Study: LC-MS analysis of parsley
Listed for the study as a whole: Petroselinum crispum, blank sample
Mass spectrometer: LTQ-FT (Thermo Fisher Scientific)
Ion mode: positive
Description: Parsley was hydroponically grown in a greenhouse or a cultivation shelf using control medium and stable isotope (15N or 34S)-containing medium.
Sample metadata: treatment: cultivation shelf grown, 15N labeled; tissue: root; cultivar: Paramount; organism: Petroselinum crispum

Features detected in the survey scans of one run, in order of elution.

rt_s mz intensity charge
1502 359.168 4.9e5 1
1502 538.173 1.9e5 2
1502 734.193 1.4e5 1
1504 698.306 1.6e6 -
1504 358.170 6.8e5 1
1504 473.187 3.3e5 1
1504 878.310 2.7e5 2
1504 708.241 2.4e5 2
1504 605.229 2.3e5 1
1504 1048.379 1.6e5 2
1504 719.238 1.5e5 1
1504 386.202 1.5e5 1
1504 703.264 1.4e5 1
1560 485.093 5.8e5 1
1571 543.111 6.6e5 1
1666 373.183 1.7e5 1
1668 372.186 2.1e5 1
1670 726.339 1.4e5 1
1694 373.183 2.0e5 1
1694 727.335 1.5e5 1
1696 372.186 2.7e5 1
1696 726.338 2.5e5 1
1698 521.235 3.7e5 1
1718 325.203 3.5e5 1
1732 461.178 3.0e5 1
1757 325.203 4.4e5 1
1869 474.254 1.4e5 1
1951 419.123 1.2e5 1
2018 207.091 1.3e5 1
2020 595.191 3.5e5 1
2024 207.091 1.8e5 1
2027 623.199 3.4e5 1
2032 653.233 2.6e5 1
2054 465.173 1.9e5 1
2054 464.176 1.2e5 -
2063 665.228 1.8e5 1
2098 357.159 1.3e5 1
2100 685.267 1.9e5 1
2102 667.243 7.9e5 1
2102 684.270 2.4e5 1
2134 665.228 1.2e5 1
2166 485.222 4.7e5 1
2168 611.160 1.3e5 1
2195 641.171 1.4e5 1
2211 595.165 7.3e5 1
2240 421.183 1.6e5 1
2240 420.186 1.3e5 1
2263 521.201 2.9e5 1
2263 557.236 1.2e5 1
2265 727.207 2.1e5 1
2289 381.133 4.4e5 1
2333 697.160 1.2e5 1
2363 715.257 1.2e5 1
2365 679.222 1.1e6 1
2365 714.261 1.3e5 -
2382 527.225 3.4e5 1
2382 526.228 2.1e5 -
2384 491.190 1.3e6 1
2404 459.212 3.6e5 1
2424 813.208 1.4e5 1
2472 553.225 4.5e5 1
2472 552.228 1.5e5 -
2480 373.113 2.0e5 1
2491 499.194 1.6e5 1
2503 765.223 3.0e5 1
2512 599.196 2.8e5 1
2526 609.144 2.4e5 1
2549 487.293 1.4e5 1
2553 727.207 3.2e5 1
2571 503.190 2.8e6 1
2571 539.225 5.4e5 1
2571 538.228 3.2e5 -
2573 699.280 1.5e5 1
2573 1059.422 1.3e5 1
2573 503.180 1.2e5 1
2574 311.128 1.5e5 1
2581 639.226 3.0e5 1
2581 638.229 1.8e5 1
2599 697.196 3.7e5 1
2610 815.275 3.0e5 1
2612 639.225 3.7e5 1
2612 638.229 2.4e5 1
2626 671.218 2.6e5 1
2629 771.311 1.2e5 1
2700 725.225 8.4e5 1
2700 724.229 4.3e5 -
2700 707.203 1.6e5 1
2702 497.113 2.4e5 1
2707 813.208 1.6e5 1
2714 589.192 1.2e5 1
2719 563.213 1.8e5 1
2725 565.154 2.2e7 1
2725 1132.317 1.9e5 1
2726 565.142 1.0e6 1
2728 271.060 3.9e5 1
2728 565.122 1.7e5 1
2732 1129.299 4.3e6 1
2744 563.213 1.4e5 1
2763 1159.314 1.6e5 1
2764 595.164 3.1e6 1
2764 1189.324 3.2e5 1
2766 595.150 1.6e5 1
2791 595.164 4.3e6 1
2791 671.232 2.2e6 1
2791 1189.324 6.7e5 1
2791 707.267 6.0e5 1
2791 1283.403 2.2e5 1
2791 706.271 1.6e5 1
2791 653.223 1.5e5 1
2814 651.136 3.0e5 1
2816 651.153 8.3e6 1
2816 1301.303 4.2e5 1
2822 543.171 1.6e5 1
2838 549.175 2.9e5 1
2838 747.261 1.5e5 1
2838 567.185 1.3e5 1
2840 433.112 7.6e5 1
2843 737.228 3.5e5 1
2844 907.356 2.7e5 1
2849 771.312 3.5e5 1
2868 1304.316 2.1e5 1
2871 271.060 2.3e5 -
2871 1301.218 1.7e5 1
2874 651.154 3.7e7 1
2876 651.137 1.6e6 1
2876 271.060 2.5e5 1
2878 614.293 1.3e5 -
2879 1301.304 3.0e6 1
2902 1331.316 2.0e5 1
2924 1361.325 2.9e5 1
2925 681.164 1.0e7 1
2934 693.202 3.8e5 1
2936 683.285 1.3e5 1
2942 731.112 1.3e5 1
2949 526.673 1.7e5 -
2951 527.171 7.4e5 2
2957 737.153 4.7e6 1
2972 823.228 2.5e5 1
2984 849.295 1.3e5 1
2988 675.264 3.1e5 1
2991 609.181 3.5e5 1
3002 519.112 2.7e6 1
3002 1037.220 1.3e5 1
3004 669.217 1.7e5 1
3019 707.217 3.6e5 1
3041 876.315 3.6e5 1
3058 875.311 8.1e5 -
3058 440.163 1.9e5 2
3058 549.124 1.2e5 1
3064 779.203 2.1e5 1
3067 653.221 3.7e6 1
3067 689.257 3.2e5 1
3067 688.260 2.2e5 -
3101 607.165 1.3e5 1
3103 719.218 1.6e5 1
3119 721.233 3.9e5 1
3124 695.181 6.2e5 1
3141 793.217 1.8e5 1
3197 745.275 4.6e5 1
3226 501.144 7.3e5 1
3226 1119.559 3.3e5 1
3226 957.505 2.8e5 1
3226 1137.585 2.4e5 1
3226 1136.586 1.6e5 -
3235 807.234 2.0e5 1
3291 569.243 6.8e5 1
3306 745.275 2.6e5 1
3313 747.249 1.5e5 1
3313 717.281 1.3e5 1
3361 803.289 2.0e5 1
3396 803.288 1.6e6 1
3396 802.293 2.7e5 -
3419 833.249 1.3e5 1
3432 729.281 1.4e5 1
3459 803.287 3.5e6 1
3459 802.293 4.7e5 -
3459 569.244 1.3e5 1
3483 743.259 7.6e5 1
3505 569.244 1.6e5 1
3509 745.270 8.9e5 1
3514 803.289 6.0e5 1
3543 469.256 4.4e5 1
3549 555.229 1.2e5 1
3551 771.315 2.0e6 1
3553 770.321 2.3e5 -
3562 601.270 1.3e5 1
3567 585.239 3.2e5 1
3567 553.249 1.3e5 1
3593 787.294 1.5e5 1
3607 803.289 2.3e5 1
3610 437.229 1.5e6 1
3615 569.244 1.6e5 1
3616 585.239 3.4e5 1
3618 567.228 2.6e5 1
3619 641.278 2.8e5 1
3626 571.259 3.8e5 1
3639 1035.320 1.9e5 1
3643 801.273 1.8e5 1
3643 787.294 1.3e5 1
3660 803.289 2.0e5 1
3689 455.253 1.5e6 1
3692 731.296 4.1e5 1
3696 641.264 1.1e6 1
3701 787.294 1.8e5 1
3711 281.224 1.5e5 1
3719 803.291 8.9e5 1
3719 802.295 1.8e5 -
3721 614.310 1.4e5 -
3722 570.214 1.3e5 -
3725 614.295 1.8e5 -
3725 552.862 1.2e5 -
3726 614.316 2.6e5 -
3726 552.891 2.3e5 -
3726 1421.609 2.0e5 2
3726 599.256 1.4e5 1
3726 569.199 1.3e5 -
3728 1137.486 4.5e6 1
3728 1136.490 7.1e5 -
3728 691.067 2.9e5 -
3728 964.826 2.8e5 -
3728 502.599 1.8e5 -
3728 613.692 1.3e5 -
3728 518.091 1.2e5 -
3729 569.243 1.4e8 1
3729 1137.989 6.7e5 1
3729 614.302 3.8e5 -
3729 552.878 3.4e5 -
3729 691.091 3.3e5 -
3729 519.212 2.7e5 1
3729 962.245 2.5e5 -
3729 750.205 2.5e5 -
3729 843.097 2.5e5 -
3729 516.974 2.3e5 -
3729 967.419 2.2e5 -
3729 502.614 2.2e5 -
3729 614.740 2.2e5 -
3729 1120.612 2.1e5 -
3729 560.323 2.0e5 -
3729 1124.113 1.9e5 -
3729 677.022 1.9e5 -
3729 675.750 1.9e5 -
3729 113.851 1.9e5 -
3729 959.679 1.9e5 -
3729 1136.989 1.9e5 -
3729 673.222 1.8e5 -
3729 1127.635 1.6e5 -
3729 1122.359 1.6e5 -
3729 394.914 1.6e5 -
3729 1105.717 1.5e5 -
3729 847.066 1.5e5 -
3729 563.834 1.4e5 -
3729 518.838 1.4e5 -
3729 610.568 1.3e5 -
3729 846.071 1.3e5 -
3729 921.440 1.3e5 -
3729 839.165 1.3e5 -
3729 481.779 1.2e5 -
3731 568.247 9.0e6 -
3731 551.235 4.0e5 1
3731 691.085 3.0e5 -
3731 517.718 2.9e5 -
3731 567.252 2.7e5 -
3731 562.952 2.7e5 -
3731 561.196 2.2e5 -
3731 1137.418 2.2e5 1
3731 747.089 2.2e5 -
3731 562.073 2.1e5 -
3731 789.811 2.1e5 -
3731 518.464 1.8e5 -
3731 612.647 1.7e5 -
3731 748.644 1.7e5 -
3731 481.135 1.6e5 -
3731 425.290 1.3e5 -
3731 1125.871 1.3e5 -
3731 273.131 1.2e5 -
3731 519.587 1.2e5 2
3732 502.634 1.2e5 -
3732 502.621 1.2e5 -
3734 552.873 2.7e5 -
3737 787.297 4.7e5 1
3755 263.213 4.1e5 1
3788 787.293 5.9e5 1
3791 511.225 7.2e5 1
3805 745.271 1.7e5 1
3810 729.276 2.0e5 1
3821 569.243 8.2e5 1
3850 627.285 2.4e5 1
3862 787.293 3.3e5 1
3871 729.276 1.5e5 1
3874 381.185 2.6e6 1
3878 317.282 2.1e5 1
3878 1337.685 1.5e5 1
3883 501.144 6.0e5 1
3883 974.532 1.7e5 1
3883 957.506 1.3e5 1
3905 571.259 3.6e5 1
3911 599.254 3.3e5 1
3927 567.228 2.4e5 1
3927 569.244 1.8e5 1
3967 755.321 9.6e5 1
3988 387.315 2.2e5 1
3988 569.244 2.1e5 1
4046 637.305 3.7e6 1
4046 636.310 2.4e5 -
4047 635.291 1.5e5 -
4062 625.283 2.0e5 1
4064 567.228 4.8e5 1
4071 721.482 2.9e5 1
4076 579.233 3.0e5 1
4096 627.221 5.8e5 1
4132 553.249 3.2e5 1
4143 581.248 2.6e5 1
4153 625.269 7.6e5 1
4164 555.264 3.6e5 1
4169 715.301 2.9e5 1
4190 637.305 5.3e6 1
4190 636.310 3.3e5 -
4192 635.292 2.3e5 -
4201 555.245 6.1e5 -
4204 423.210 2.7e5 -
4206 477.221 2.7e5 1
4207 554.264 2.1e5 -
4207 614.278 1.5e5 -
4207 552.851 1.2e5 -
4208 614.305 2.9e5 -
4208 552.875 2.5e5 -
4208 691.093 2.4e5 -
4208 502.616 1.7e5 -
4208 789.817 1.4e5 -
4208 1127.637 1.2e5 -
4208 394.914 1.2e5 -
4210 553.248 9.8e7 1
4210 552.252 5.9e6 -
4210 843.097 1.9e5 -
4210 1120.612 1.7e5 -
4210 275.147 1.5e5 1
4210 110.652 1.5e5 -
4210 747.089 1.4e5 -
4210 748.644 1.4e5 -
4210 502.602 1.3e5 -
4211 1105.495 3.0e6 1
4211 1104.499 5.2e5 -
4211 477.221 3.4e5 1
4211 614.286 3.0e5 -
4211 1105.998 2.7e5 1
4211 517.718 2.4e5 -
4211 691.068 2.4e5 -
4211 552.860 2.4e5 -
4211 562.953 2.3e5 -
4211 964.826 2.2e5 -
4211 519.212 2.2e5 1
4211 962.245 2.1e5 -
4211 614.741 1.9e5 -
4211 750.205 1.9e5 -
4211 967.420 1.8e5 -
4211 516.974 1.8e5 -
4211 561.196 1.8e5 -
4211 560.322 1.7e5 -
4211 562.073 1.7e5 -
4211 673.222 1.7e5 -
4211 675.751 1.7e5 -
4211 405.200 1.6e5 1
4211 677.022 1.6e5 -
4211 551.257 1.6e5 -
4211 959.679 1.6e5 -
4211 789.789 1.5e5 -
4211 612.647 1.5e5 -
4211 1124.114 1.5e5 -
4211 319.186 1.5e5 1
4211 518.464 1.4e5 -
4211 481.135 1.3e5 -
4211 613.692 1.2e5 -
4211 552.843 1.2e5 -
4211 1104.998 1.2e5 -
4213 423.210 3.9e5 1
4213 614.310 1.9e5 -
4213 552.881 1.7e5 2
4214 614.296 2.4e5 -
4214 691.081 2.0e5 -
4214 552.866 1.9e5 -
4214 789.804 1.4e5 -
4214 502.608 1.3e5 -
4216 554.223 2.0e5 -
4218 1117.461 1.2e5 1
4223 565.214 2.1e5 1
4234 651.322 2.2e5 1
4268 625.206 1.3e5 1
4273 391.231 1.6e5 1
4274 391.237 7.6e6 1
4274 390.240 2.3e5 1
4274 781.468 2.0e5 1
4289 599.254 1.5e5 1
4291 495.230 5.0e5 1
4304 677.374 3.4e5 1
4304 694.400 1.3e5 1
4316 581.249 1.4e5 1
4327 391.224 2.4e5 1
4345 790.379 2.2e5 1
4347 387.180 4.0e5 1
4347 404.206 1.6e5 1
